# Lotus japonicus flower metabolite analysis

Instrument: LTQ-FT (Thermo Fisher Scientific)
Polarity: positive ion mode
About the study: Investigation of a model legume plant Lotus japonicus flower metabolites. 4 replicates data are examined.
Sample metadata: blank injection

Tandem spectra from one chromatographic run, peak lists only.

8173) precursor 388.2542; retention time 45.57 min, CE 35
Mass  RelativeIntensity
372.323  120
371.238  1000

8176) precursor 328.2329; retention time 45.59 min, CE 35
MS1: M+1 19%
Mass  RelativeIntensity
284.135  139
283.105  1000

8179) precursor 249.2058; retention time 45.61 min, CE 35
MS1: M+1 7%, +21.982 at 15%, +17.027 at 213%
Mass  RelativeIntensity
231.006  46
175.034  69
174.110  80
173.048  1000
117.106  116
115.052  256
101.079  58

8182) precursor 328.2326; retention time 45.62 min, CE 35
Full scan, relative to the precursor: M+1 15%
Mass  RelativeIntensity
284.123  139
283.089  1000

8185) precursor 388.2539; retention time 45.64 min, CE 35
Mass  RelativeIntensity
372.267  122
371.154  1000

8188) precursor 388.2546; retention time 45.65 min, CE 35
Mass  RelativeIntensity
372.198  141
371.167  1000

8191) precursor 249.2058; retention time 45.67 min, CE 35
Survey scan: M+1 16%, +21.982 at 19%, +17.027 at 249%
Mass  RelativeIntensity
231.022  43
175.017  67
174.129  74
173.028  1000
117.087  102
116.143  30
114.978  325
101.079  52

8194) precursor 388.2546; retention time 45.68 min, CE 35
Mass  RelativeIntensity
372.175  114
371.185  1000

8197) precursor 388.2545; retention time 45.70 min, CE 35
Mass  RelativeIntensity
372.185  113
371.179  1000

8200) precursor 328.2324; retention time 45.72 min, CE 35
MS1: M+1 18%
Mass  RelativeIntensity
284.109  116
283.130  1000

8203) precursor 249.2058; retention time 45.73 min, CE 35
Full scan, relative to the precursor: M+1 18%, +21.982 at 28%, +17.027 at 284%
Mass  RelativeIntensity
231.046  40
175.106  53
174.117  85
173.061  1000
117.115  110
115.036  337
101.080  55

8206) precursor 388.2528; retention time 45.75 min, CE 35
Mass  RelativeIntensity
372.154  131
371.183  1000

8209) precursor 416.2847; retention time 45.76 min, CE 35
Mass  RelativeIntensity
372.161  145
371.179  1000
177.150  30

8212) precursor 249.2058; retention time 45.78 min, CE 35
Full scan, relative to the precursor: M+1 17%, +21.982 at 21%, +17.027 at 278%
Mass  RelativeIntensity
230.958  56
175.098  83
174.058  90
173.028  1000
117.024  121
115.000  365
101.104  68

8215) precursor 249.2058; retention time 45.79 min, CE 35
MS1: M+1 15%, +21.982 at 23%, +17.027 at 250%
Mass  RelativeIntensity
230.967  41
175.034  67
174.029  91
173.000  1000
117.031  128
115.013  313
101.073  56

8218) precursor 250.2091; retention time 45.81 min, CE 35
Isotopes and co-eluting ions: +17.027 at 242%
Mass  RelativeIntensity
230.876  44
175.009  70
174.016  79
173.007  1000
117.036  107
114.997  328
101.029  61

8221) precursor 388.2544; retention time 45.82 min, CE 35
Mass  RelativeIntensity
372.256  127
371.230  1000

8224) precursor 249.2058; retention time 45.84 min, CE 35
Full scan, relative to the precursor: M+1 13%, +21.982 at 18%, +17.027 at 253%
Mass  RelativeIntensity
231.080  54
175.133  73
174.193  84
173.035  1000
117.088  111
115.157  265
101.053  58

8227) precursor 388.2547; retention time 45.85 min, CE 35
Mass  RelativeIntensity
372.300  137
371.238  1000

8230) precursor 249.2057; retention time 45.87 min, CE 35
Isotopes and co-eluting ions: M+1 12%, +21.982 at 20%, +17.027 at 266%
Mass  RelativeIntensity
231.084  34
174.996  64
174.053  83
172.983  1000
117.024  102
115.012  311
100.998  53

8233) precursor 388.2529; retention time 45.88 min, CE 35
Mass  RelativeIntensity
372.246  125
371.203  1000

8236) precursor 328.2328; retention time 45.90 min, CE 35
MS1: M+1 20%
Mass  RelativeIntensity
284.185  122
283.192  1000

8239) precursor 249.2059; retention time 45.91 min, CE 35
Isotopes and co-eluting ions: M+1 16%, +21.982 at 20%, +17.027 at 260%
Mass  RelativeIntensity
230.983  55
175.159  61
174.086  99
173.021  1000
117.148  95
114.992  325

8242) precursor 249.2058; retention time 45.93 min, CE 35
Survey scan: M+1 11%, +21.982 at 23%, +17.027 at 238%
Mass  RelativeIntensity
230.926  61
175.025  70
174.054  73
173.025  1000
117.071  127
115.012  339
101.017  65

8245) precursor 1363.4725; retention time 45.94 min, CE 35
Mass  RelativeIntensity
1326.957  1000
1318.531  131
1316.676  175
1315.948  278
1314.583  152
1309.057  117
1307.969  111
1292.571  72

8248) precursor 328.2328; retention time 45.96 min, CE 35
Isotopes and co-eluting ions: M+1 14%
Mass  RelativeIntensity
284.136  131
283.115  1000

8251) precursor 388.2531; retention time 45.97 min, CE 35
Mass  RelativeIntensity
372.275  147
371.190  1000

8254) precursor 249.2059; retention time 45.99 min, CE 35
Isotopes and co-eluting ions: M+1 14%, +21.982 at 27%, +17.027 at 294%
Mass  RelativeIntensity
230.893  46
175.068  63
174.028  84
173.024  1000
117.060  110
115.034  309
101.093  50

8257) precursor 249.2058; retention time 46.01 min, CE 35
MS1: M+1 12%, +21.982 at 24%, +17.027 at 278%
Mass  RelativeIntensity
231.183  41
175.005  71
174.083  103
172.999  1000
117.117  129
114.977  340
101.096  59

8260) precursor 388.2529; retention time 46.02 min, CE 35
Mass  RelativeIntensity
372.343  128
371.253  1000

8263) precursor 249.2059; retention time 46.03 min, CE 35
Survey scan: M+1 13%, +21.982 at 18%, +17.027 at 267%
Mass  RelativeIntensity
230.993  61
175.037  69
174.098  99
173.045  1000
117.143  130
115.010  323
100.950  65

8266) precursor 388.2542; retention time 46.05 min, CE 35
Mass  RelativeIntensity
372.157  129
371.169  1000

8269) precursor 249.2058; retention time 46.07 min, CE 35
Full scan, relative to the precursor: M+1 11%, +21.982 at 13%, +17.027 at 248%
Mass  RelativeIntensity
231.089  46
174.967  71
174.095  102
173.012  1000
117.105  127
115.019  313

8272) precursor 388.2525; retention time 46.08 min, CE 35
Mass  RelativeIntensity
372.331  114
371.213  1000

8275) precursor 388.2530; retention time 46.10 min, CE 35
Mass  RelativeIntensity
372.234  127
371.173  1000

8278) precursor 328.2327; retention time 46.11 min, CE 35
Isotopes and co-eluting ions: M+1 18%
Mass  RelativeIntensity
284.204  130
283.176  1000

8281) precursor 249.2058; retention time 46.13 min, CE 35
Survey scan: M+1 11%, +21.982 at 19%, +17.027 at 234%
Mass  RelativeIntensity
230.982  39
174.978  69
174.036  85
173.007  1000
117.113  116
115.015  305
101.005  61

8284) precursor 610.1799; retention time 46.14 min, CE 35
Mass  RelativeIntensity
591.183  40
371.014  33
356.101  279
355.037  1000
284.859  50
281.025  96
268.050  48
267.126  225
221.148  56

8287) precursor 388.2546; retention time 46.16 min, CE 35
Mass  RelativeIntensity
372.287  123
371.201  1000

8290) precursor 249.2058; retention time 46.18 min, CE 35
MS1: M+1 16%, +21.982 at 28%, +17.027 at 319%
Mass  RelativeIntensity
231.055  46
175.163  63
174.201  107
173.032  1000
117.005  141
114.980  331
